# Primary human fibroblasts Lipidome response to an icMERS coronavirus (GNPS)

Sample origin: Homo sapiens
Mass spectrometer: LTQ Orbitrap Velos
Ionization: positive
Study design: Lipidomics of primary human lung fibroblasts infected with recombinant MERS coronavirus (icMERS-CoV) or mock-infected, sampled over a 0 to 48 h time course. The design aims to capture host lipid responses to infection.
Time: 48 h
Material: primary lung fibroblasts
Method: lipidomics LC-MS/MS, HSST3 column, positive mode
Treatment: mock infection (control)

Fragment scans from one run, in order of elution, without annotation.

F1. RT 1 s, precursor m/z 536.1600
idx	m/z (Th)	Relative intensity
1	147.065	0.03
2	149.045	0.38
3	167.055	0.13
4	221.084	0.09
5	223.063	0.10
6	225.042	0.02
7	239.094	0.06
8	281.051	0.57
9	297.082	0.03
10	299.061	1.00
11	326.964	0.03
12	341.017	0.08
13	344.976	0.10
14	355.068	0.01
15	359.028	0.16
16	415.036	0.56
17	503.106	0.11

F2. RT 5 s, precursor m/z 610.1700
idx	m/z (Th)	Relative intensity
1	147.066	0.01
2	149.045	0.21
3	167.055	0.06
4	221.084	0.30
5	225.043	0.03
6	239.094	0.19
7	266.999	0.05
8	268.978	0.02
9	281.051	0.14
10	285.009	0.40
11	299.061	0.25
12	326.964	0.01
13	339.039	0.01
14	344.976	0.06
15	355.069	1.00
16	359.028	0.02
17	373.080	0.01
18	400.984	0.13
19	415.036	0.10
20	418.995	0.10
21	489.057	0.02

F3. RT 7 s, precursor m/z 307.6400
idx	m/z (Th)	Relative intensity
1	123.123	0.10
2	137.087	0.23
3	139.014	0.17
4	163.129	0.11
5	167.210	0.14
6	179.136	0.31
7	193.035	0.12
8	197.057	0.15
9	203.182	0.16
10	221.156	0.12
11	244.210	0.11
12	245.299	0.12
13	247.297	0.14
14	249.082	0.14
15	261.295	0.13
16	265.070	0.34
17	265.980	0.12
18	271.250	0.18
19	277.271	0.12
20	280.186	0.15
21	289.282	1.00
22	290.211	0.82

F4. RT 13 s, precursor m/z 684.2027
idx	m/z (Th)	Relative intensity
1	149.045	0.26
2	167.055	0.09
3	207.032	0.02
4	221.084	0.35
5	223.063	0.04
6	225.043	0.30
7	239.094	0.20
8	266.999	0.02
9	281.051	0.11
10	285.009	0.20
11	295.103	0.02
12	299.062	0.19
13	324.988	0.02
14	341.017	0.53
15	355.069	0.58
16	359.028	1.00
17	400.984	0.10
18	415.035	0.03
19	418.994	0.07
20	429.088	0.37
21	475.004	0.06
22	489.055	0.02

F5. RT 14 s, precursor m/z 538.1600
idx	m/z (Th)	Relative intensity
1	149.045	0.98
2	150.043	0.11
3	151.041	0.28
4	167.055	0.27
5	169.052	0.08
6	221.084	0.14
7	223.064	0.10
8	225.044	0.09
9	239.094	0.08
10	281.051	0.50
11	282.051	0.22
12	283.048	0.57
13	299.061	0.78
14	300.062	0.43
15	301.059	1.00
16	328.963	0.11
17	343.016	0.08
18	344.976	0.17
19	345.975	0.13
20	346.974	0.42
21	361.026	0.17
22	417.034	0.34

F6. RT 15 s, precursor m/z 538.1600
idx	m/z (Th)	Relative intensity
1	281.022	0.07
2	281.983	0.04
3	283.040	0.11
4	504.299	0.01
5	505.169	0.35
6	506.225	0.01
7	520.075	0.07
8	521.164	1.00
9	522.117	0.02

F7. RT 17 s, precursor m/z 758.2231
idx	m/z (Th)	Relative intensity
1	147.066	0.03
2	149.045	0.57
3	167.055	0.16
4	207.033	0.02
5	221.084	0.34
6	223.063	0.03
7	225.043	0.33
8	239.095	0.23
9	281.051	0.55
10	285.009	0.14
11	295.102	0.03
12	299.061	1.00
13	326.964	0.03
14	341.017	0.37
15	344.976	0.20
16	355.069	0.41
17	359.028	0.79
18	400.985	0.04
19	415.036	0.52
20	429.088	0.16
21	475.001	0.06
22	503.104	0.04

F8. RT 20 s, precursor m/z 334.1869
idx	m/z (Th)	Relative intensity
1	97.123	0.11
2	99.088	0.07
3	101.124	0.18
4	109.078	0.22
5	113.060	0.08
6	131.097	0.08
7	139.054	0.10
8	141.110	0.09
9	149.105	0.15
10	157.062	0.18
11	167.060	0.11
12	169.112	0.17
13	171.137	0.20
14	199.190	0.08
15	204.186	0.10
16	241.209	0.07
17	249.198	0.08
18	271.059	0.22
19	289.273	0.12
20	299.183	0.17
21	316.285	0.46
22	317.170	1.00

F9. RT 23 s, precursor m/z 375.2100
idx	m/z (Th)	Relative intensity
1	100.861	0.09
2	109.149	0.18
3	153.141	0.10
4	261.182	0.09
5	263.017	0.17
6	265.064	0.14
7	269.952	0.07
8	276.120	0.08
9	279.119	0.11
10	287.070	0.12
11	289.353	0.09
12	293.273	0.09
13	297.194	0.07
14	301.150	0.24
15	315.107	0.21
16	317.045	0.17
17	333.335	0.11
18	339.810	0.14
19	345.094	0.08
20	357.154	1.00
21	358.110	0.48
22	359.017	0.11

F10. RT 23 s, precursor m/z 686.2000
idx	m/z (Th)	Relative intensity
1	149.045	0.75
2	151.042	0.17
3	167.055	0.24
4	221.084	0.47
5	222.084	0.19
6	225.043	0.57
7	227.038	0.20
8	239.094	0.37
9	285.009	0.39
10	286.008	0.16
11	287.006	0.28
12	299.062	0.26
13	301.058	0.16
14	341.018	0.34
15	342.018	0.23
16	343.016	0.42
17	355.071	0.27
18	357.068	0.21
19	359.028	0.79
20	360.028	0.41
21	361.025	1.00
22	402.984	0.16

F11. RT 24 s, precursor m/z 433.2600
idx	m/z (Th)	Relative intensity
1	98.984	1.00
2	208.953	0.19
3	210.950	0.23
4	212.947	0.03
5	318.965	0.01
6	320.919	0.03
7	322.915	0.03

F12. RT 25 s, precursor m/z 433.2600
idx	m/z (Th)	Relative intensity
1	209.012	0.09
2	210.925	0.14
3	213.047	0.03
4	275.221	0.03
5	287.092	0.02
6	289.228	0.02
7	303.149	0.02
8	318.868	0.12
9	320.841	1.00
10	321.909	0.06
11	322.906	0.69
12	324.031	0.07
13	329.371	0.02
14	343.043	0.03
15	345.076	0.04
16	371.299	0.02
17	372.207	0.02
18	375.280	0.04
19	389.115	0.04
20	398.312	0.02
21	415.178	0.20
22	416.313	0.11
